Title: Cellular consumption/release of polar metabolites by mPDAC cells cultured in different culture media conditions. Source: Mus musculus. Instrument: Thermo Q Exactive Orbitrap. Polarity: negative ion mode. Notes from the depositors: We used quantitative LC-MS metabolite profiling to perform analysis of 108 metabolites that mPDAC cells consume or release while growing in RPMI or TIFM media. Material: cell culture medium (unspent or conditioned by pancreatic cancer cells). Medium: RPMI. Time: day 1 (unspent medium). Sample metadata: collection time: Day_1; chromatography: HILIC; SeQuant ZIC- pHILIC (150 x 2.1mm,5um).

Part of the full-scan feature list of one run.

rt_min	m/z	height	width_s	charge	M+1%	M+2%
11.58	255.915	1.2e5	17	-	-	-
11.58	315.882	7.8e4	16	-	-	-
11.58	256.912	7.7e4	18	-	-	-
11.58	274.874	7.0e4	24	-	-	-
11.58	296.871	5.4e4	14	-	-	-
11.58	283.032	4.7e4	13	-	-	-
11.58	396.959	4.2e4	19	-	-	-
11.58	394.036	4.1e4	12	-	-	-
11.58	488.848	4.0e4	12	-	-	-
11.58	358.890	3.9e4	16	-	-	-
11.58	104.004	3.3e4	29	-	-	-
11.58	205.054	2.8e4	16	-	-	-
11.58	362.999	2.7e4	13	-	-	-
11.58	388.973	2.6e4	31	-	-	-
11.58	172.972	2.2e4	12	-	-	-
11.58	99.009	2.1e4	7	-	-	-
11.58	395.963	1.8e4	11	-	-	-
11.60	96.978	1.6e5	17	-	-	-
11.60	241.003	1.4e5	30	-	-	-
11.60	392.860	1.3e5	16	1	18	-
11.60	374.850	1.2e5	14	1	16	-
11.60	470.838	4.4e4	16	-	-	-
11.60	256.919	4.1e4	19	-	-	-
11.60	424.051	3.6e4	8	-	-	-
11.60	356.864	3.3e4	17	-	-	-
11.60	452.827	3.1e4	8	-	-	-
11.62	355.013	9.2e4	13	-	-	-
11.62	316.879	5.3e4	13	-	-	-
11.62	368.915	4.3e4	18	-	-	-
11.62	638.084	2.7e4	12	-	-	-
11.62	651.076	2.6e4	13	-	-	-
11.62	456.850	2.5e4	25	-	-	-
11.62	198.993	2.4e4	18	-	-	-
11.62	629.094	2.2e4	13	-	-	-
11.62	273.925	1.9e4	13	-	-	-
11.64	361.010	5.4e4	14	-	-	-
11.64	115.004	5.3e4	10	-	-	-
11.64	335.104	3.3e4	26	-	-	-
11.64	108.030	2.5e4	42	-	-	-
11.64	163.026	2.3e4	69	-	-	-
11.64	753.667	1.9e4	51	-	-	-
11.64	140.487	1.7e4	12	-	-	-
11.66	531.114	4.2e4	13	-	-	-
11.66	553.096	3.5e4	13	-	-	-
11.66	357.142	3.1e4	18	-	-	-
11.66	166.027	2.6e4	22	-	-	-
11.66	134.019	2.4e4	37	-	-	-
11.66	160.063	2.2e4	23	-	-	-
11.68	580.103	6.8e4	13	-	-	-
11.68	245.127	6.7e4	12	-	-	-
11.68	412.028	3.8e4	12	-	-	-
11.68	455.119	3.7e4	16	-	-	-
11.68	423.934	2.0e4	28	-	-	-
11.68	668.018	2.0e4	10	-	-	-
11.68	160.951	1.7e4	22	-	-	-
11.70	254.930	5.3e4	30	-	-	-
11.70	173.106	4.2e4	18	-	-	-
11.70	294.908	2.3e4	28	-	-	-
11.70	149.996	1.9e4	6	-	-	-
11.70	127.949	1.8e4	24	-	-	-
11.72	390.872	1.4e5	28	1	19	-
11.72	433.138	8.0e4	17	1	19	-
11.72	159.527	3.6e4	13	-	-	-
11.72	424.018	3.1e4	8	-	-	-
11.72	255.094	3.0e4	8	-	-	-
11.72	159.067	2.1e4	22	-	-	-
11.72	111.010	2.0e4	22	-	-	-
11.72	575.080	1.8e4	10	-	-	-
11.72	154.089	1.8e4	19	-	-	-
11.72	121.042	1.8e4	13	-	-	-
11.72	179.036	1.7e4	62	-	-	-
11.74	240.007	2.8e4	31	-	-	-
11.74	142.052	2.3e4	6	-	-	-
11.74	220.901	2.1e4	33	-	-	-
11.74	534.064	1.9e4	7	-	-	-
11.74	753.654	1.8e4	16	-	-	-
11.74	564.838	1.8e4	25	-	-	-
11.76	313.893	1.1e5	29	-	-	-
11.76	132.869	3.0e4	10	-	-	-
11.76	174.940	2.4e4	28	-	-	-
11.76	267.109	2.1e4	13	-	-	-
11.78	349.914	1.9e5	29	-	-	-
11.78	152.987	1.8e5	13	-	-	-
11.78	486.860	7.7e4	25	-	-	-
11.78	174.939	2.2e4	26	-	-	-
11.80	504.870	1.3e5	29	1	29	-
11.80	356.901	5.9e4	35	-	-	-
11.80	278.923	4.0e4	36	-	-	-
11.80	327.073	2.1e4	13	-	-	-
11.80	662.398	2.1e4	11	-	-	-
11.80	606.228	2.1e4	13	-	-	-
11.80	112.041	2.0e4	22	-	-	-
11.82	331.904	1.9e5	29	-	-	-
11.82	176.953	4.7e4	24	-	-	-
11.82	184.063	3.6e4	67	-	-	-
11.82	186.986	3.1e4	11	-	-	-
11.82	444.903	2.6e4	30	-	-	-
11.82	94.972	2.1e4	45	-	-	-
11.82	156.068	1.9e4	11	-	-	-
11.82	316.889	1.9e4	40	-	-	-
11.82	150.080	1.7e4	22	-	-	-
11.84	175.948	1.2e5	31	-	-	-
11.84	195.073	5.6e4	16	-	-	-
11.84	94.978	5.0e4	23	-	-	-
11.84	115.004	5.0e4	14	-	-	-
11.84	434.879	3.0e4	19	-	-	-
11.86	265.975	1.1e5	17	-	-	-
11.86	329.142	8.1e4	13	-	-	-
11.86	314.891	5.1e4	33	-	-	-
11.86	582.849	3.1e4	23	-	-	-
11.86	314.123	2.8e4	14	-	-	-
11.86	506.868	2.8e4	22	-	-	-
11.86	338.890	2.3e4	42	-	-	-
11.88	350.912	9.8e4	28	-	-	-
11.88	176.945	8.1e4	33	-	-	-
11.88	235.915	6.6e4	31	-	-	-
11.88	260.894	3.4e4	31	-	-	-
11.88	424.046	2.7e4	8	-	-	-
11.88	147.040	2.3e4	18	-	-	-
11.90	254.923	1.8e5	30	-	-	-
11.90	396.073	1.1e5	12	-	-	-
11.90	298.096	1.1e5	12	1	16	-
11.90	428.890	7.3e4	25	-	-	-
11.90	343.953	4.6e4	17	-	-	-
11.90	311.171	4.2e4	65	-	-	-
11.90	272.934	3.9e4	27	-	-	-
11.90	468.849	3.7e4	31	-	-	-
11.90	372.861	3.2e4	24	-	-	-
11.90	552.028	2.9e4	11	-	-	-
11.90	137.987	2.6e4	13	-	-	-
11.90	487.859	2.5e4	29	-	-	-
11.90	512.856	2.1e4	24	-	-	-
11.90	335.052	1.9e4	6	-	-	-
11.90	332.909	1.8e4	18	-	-	-
11.90	380.872	1.7e4	24	-	-	-
11.92	180.054	1.3e5	11	-	-	-
11.92	271.936	5.7e4	30	1	29	-
11.92	474.051	5.6e4	13	-	-	-
11.92	332.862	4.8e4	59	-	-	-
11.92	294.882	4.7e4	33	-	-	-
11.92	238.912	3.1e4	41	-	-	-
11.92	424.057	3.0e4	5	-	-	-
11.92	236.931	2.9e4	46	-	-	-
11.92	94.972	2.3e4	12	-	-	-
11.92	439.942	2.2e4	14	-	-	-
11.92	392.869	2.1e4	22	-	-	-
11.92	236.924	1.9e4	6	-	-	-
11.92	73.030	1.8e4	8	-	-	-
11.92	112.987	1.7e4	37	-	-	-
11.92	114.057	1.7e4	25	-	-	-
11.94	94.994	5.2e4	37	-	-	-
11.94	236.912	4.6e4	30	-	-	-
11.94	265.045	4.6e4	16	-	-	-
11.94	136.041	4.4e4	22	-	-	-
11.94	361.964	2.9e4	17	-	-	-
11.94	499.153	2.4e4	29	-	-	-
11.94	494.846	1.9e4	8	-	-	-
11.94	120.973	1.8e4	19	-	-	-
11.94	199.956	1.8e4	34	-	-	-
11.94	172.994	1.7e4	18	-	-	-
11.94	175.037	1.7e4	11	-	-	-
11.96	156.983	1.2e5	12	-	-	-
11.96	332.901	1.1e5	30	-	-	-
11.96	369.950	2.9e4	11	-	-	-
11.96	386.147	2.6e4	14	-	-	-
11.96	255.883	2.5e4	62	-	-	-
11.96	227.131	2.4e4	56	-	-	-
11.96	436.040	2.1e4	14	-	-	-
11.96	456.087	2.0e4	18	-	-	-
11.96	314.898	1.9e4	7	-	-	-
11.98	234.961	4.6e4	11	-	-	-
11.98	312.939	2.3e4	13	-	-	-
11.98	152.003	1.8e4	24	-	-	-
11.98	159.467	1.7e4	29	-	-	-
12.00	425.084	3.5e4	13	-	-	-
12.00	424.026	2.9e4	6	-	-	-
12.00	196.930	2.9e4	29	-	-	-
12.00	229.954	2.1e4	11	-	-	-
12.00	586.766	1.8e4	22	-	-	-
12.00	158.953	1.8e4	23	-	-	-
12.00	138.020	1.8e4	13	-	-	-
12.02	135.946	1.7e5	52	-	-	-
12.02	91.023	1.9e4	41	-	-	-
12.04	94.978	5.0e4	24	-	-	-
12.04	116.036	2.8e4	62	-	-	-
12.04	291.972	2.4e4	16	-	-	-
12.04	167.999	2.2e4	41	-	-	-
12.04	285.124	1.9e4	7	-	-	-
12.04	123.990	1.8e4	13	-	-	-
12.06	76.971	1.7e5	15	-	-	-
12.06	158.945	7.2e4	60	-	-	-
12.08	127.012	3.1e4	44	-	-	-
12.08	538.113	2.8e4	12	-	-	-
12.08	339.203	2.6e4	31	-	-	-
12.08	220.066	2.6e4	13	-	-	-
12.08	242.105	2.4e4	59	-	-	-
12.08	133.993	2.3e4	35	-	-	-
12.08	265.150	2.2e4	41	-	-	-
12.08	335.030	2.0e4	8	-	-	-
12.08	159.585	2.0e4	19	-	-	-
